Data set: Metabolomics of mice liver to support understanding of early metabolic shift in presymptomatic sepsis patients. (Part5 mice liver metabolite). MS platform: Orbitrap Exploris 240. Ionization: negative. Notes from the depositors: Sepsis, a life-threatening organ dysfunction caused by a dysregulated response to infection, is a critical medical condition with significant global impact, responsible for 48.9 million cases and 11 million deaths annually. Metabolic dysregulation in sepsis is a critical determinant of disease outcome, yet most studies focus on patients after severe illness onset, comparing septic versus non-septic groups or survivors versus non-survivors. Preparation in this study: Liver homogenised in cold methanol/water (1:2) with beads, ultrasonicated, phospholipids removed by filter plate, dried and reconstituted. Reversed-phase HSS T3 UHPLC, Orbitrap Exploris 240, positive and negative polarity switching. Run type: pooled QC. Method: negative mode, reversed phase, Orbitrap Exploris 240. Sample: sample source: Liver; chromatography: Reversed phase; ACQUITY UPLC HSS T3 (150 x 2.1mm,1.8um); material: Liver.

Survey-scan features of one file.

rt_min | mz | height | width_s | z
1.40 | 102.949 | 4.2e5 | 22 | -
1.40 | 206.103 | 3.8e5 | 3 | -
1.41 | 126.881 | 3.1e5 | 6 | 1
1.46 | 377.086 | 9.5e5 | 3 | 1
1.46 | 341.109 | 9.0e5 | 4 | 1
1.46 | 455.102 | 7.9e5 | 3 | 1
1.46 | 387.114 | 7.1e5 | 4 | 1
1.46 | 404.105 | 5.3e5 | 3 | 1
1.46 | 161.046 | 3.3e5 | 5 | 1
1.47 | 334.076 | 1.1e6 | 3 | 1
1.47 | 160.062 | 1.0e6 | 3 | 1
1.47 | 256.059 | 9.9e5 | 3 | 1
1.47 | 259.986 | 3.5e5 | 3 | -
1.47 | 159.078 | 3.0e5 | 3 | -
1.52 | 225.897 | 6.2e5 | 4 | -
1.52 | 135.902 | 5.0e5 | 5 | 1
1.52 | 215.869 | 3.9e5 | 4 | -
1.52 | 125.873 | 3.2e5 | 4 | -
1.54 | 88.040 | 5.7e5 | 2 | -
1.54 | 198.936 | 5.2e5 | 50 | -
1.55 | 305.013 | 2.5e6 | 3 | 1
1.55 | 226.996 | 1.9e6 | 3 | 1
1.55 | 231.932 | 1.9e6 | 3 | -
1.55 | 187.942 | 1.6e6 | 3 | -
1.55 | 173.009 | 6.7e5 | 3 | 1
1.55 | 189.088 | 4.2e5 | 3 | -
1.55 | 244.167 | 3.6e5 | 2 | -
1.55 | 160.062 | 3.5e5 | 3 | -
1.59 | 115.004 | 6.1e5 | 2 | -
1.59 | 166.018 | 4.2e5 | 3 | -
1.60 | 133.014 | 4.6e6 | 3 | 1
1.61 | 68.996 | 6.3e5 | 9 | -
1.62 | 275.089 | 4.5e5 | 3 | 1
1.67 | 102.949 | 3.1e5 | 7 | -
1.71 | 215.869 | 8.3e5 | 11 | 1
1.71 | 125.873 | 7.7e5 | 11 | 1
1.72 | 197.902 | 3.1e5 | 11 | -
1.73 | 225.897 | 1.4e6 | 12 | -
1.76 | 134.865 | 6.3e5 | 37 | -
1.77 | 132.868 | 7.0e5 | 38 | -
1.79 | 227.894 | 4.3e5 | 12 | -
1.81 | 235.926 | 1.7e6 | 20 | -
1.81 | 135.902 | 1.3e6 | 17 | 1
1.82 | 145.931 | 1.6e6 | 15 | 1
1.83 | 332.068 | 1.8e6 | 3 | 1
1.83 | 260.994 | 1.0e6 | 3 | -
1.83 | 262.002 | 5.0e5 | 3 | -
1.83 | 217.004 | 4.4e5 | 3 | -
1.83 | 251.973 | 3.9e5 | 3 | -
1.83 | 288.078 | 3.9e5 | 3 | -
1.83 | 270.010 | 3.7e5 | 3 | -
1.83 | 378.073 | 3.5e5 | 3 | -
1.87 | 206.973 | 8.8e5 | 28 | -
1.88 | 102.949 | 4.0e5 | 21 | -
1.90 | 203.104 | 4.9e5 | 3 | 1
1.94 | 162.839 | 6.4e5 | 11 | -
1.94 | 160.842 | 5.7e5 | 12 | 1
1.96 | 68.996 | 1.1e6 | 14 | -
1.96 | 155.874 | 4.7e5 | 14 | -
1.96 | 309.041 | 2.9e5 | 4 | -
1.96 | 157.872 | 2.9e5 | 26 | -
1.97 | 317.937 | 2.2e6 | 4 | 1
1.97 | 327.965 | 1.6e6 | 4 | 1
1.97 | 337.994 | 1.1e6 | 4 | 1
2.03 | 125.873 | 8.5e5 | 5 | 1
2.03 | 205.840 | 2.9e5 | 5 | -
2.03 | 207.837 | 2.8e5 | 5 | -
2.05 | 225.897 | 1.2e6 | 5 | 1
2.05 | 135.902 | 1.0e6 | 5 | -
2.05 | 215.868 | 9.9e5 | 5 | -
2.05 | 217.866 | 6.2e5 | 5 | 1
2.05 | 207.931 | 5.3e5 | 5 | -
2.05 | 89.024 | 4.9e5 | 7 | -
2.05 | 197.902 | 3.5e5 | 5 | -
2.05 | 137.899 | 3.4e5 | 5 | -
2.07 | 68.996 | 6.5e5 | 4 | -
2.10 | 231.968 | 2.0e6 | 4 | 1
2.10 | 187.042 | 1.6e6 | 4 | 1
2.10 | 90.028 | 7.6e5 | 3 | 1
2.10 | 178.920 | 6.2e5 | 4 | 1
2.10 | 186.046 | 4.2e5 | 3 | 1
2.10 | 232.976 | 3.9e5 | 4 | -
2.11 | 231.099 | 5.5e5 | 4 | 1
2.20 | 217.119 | 3.9e5 | 4 | 1
2.33 | 292.966 | 5.1e5 | 4 | -
2.34 | 178.978 | 9.0e5 | 142 | 1
2.34 | 68.996 | 5.4e5 | 9 | -
2.34 | 160.842 | 4.2e5 | 4 | 1
2.34 | 157.872 | 3.0e5 | 10 | -
2.48 | 306.077 | 4.9e5 | 5 | 1
2.49 | 68.996 | 6.0e5 | 6 | -
2.49 | 102.949 | 3.3e5 | 32 | -
2.50 | 111.020 | 5.6e5 | 4 | 1
2.55 | 207.837 | 4.3e5 | 80 | -
2.56 | 125.873 | 1.2e6 | 31 | -
2.63 | 128.035 | 1.2e6 | 4 | 1
2.63 | 262.929 | 7.7e5 | 4 | 1
2.63 | 252.900 | 6.7e5 | 4 | -
2.63 | 272.958 | 5.0e5 | 4 | 1
2.63 | 68.996 | 4.7e5 | 14 | -
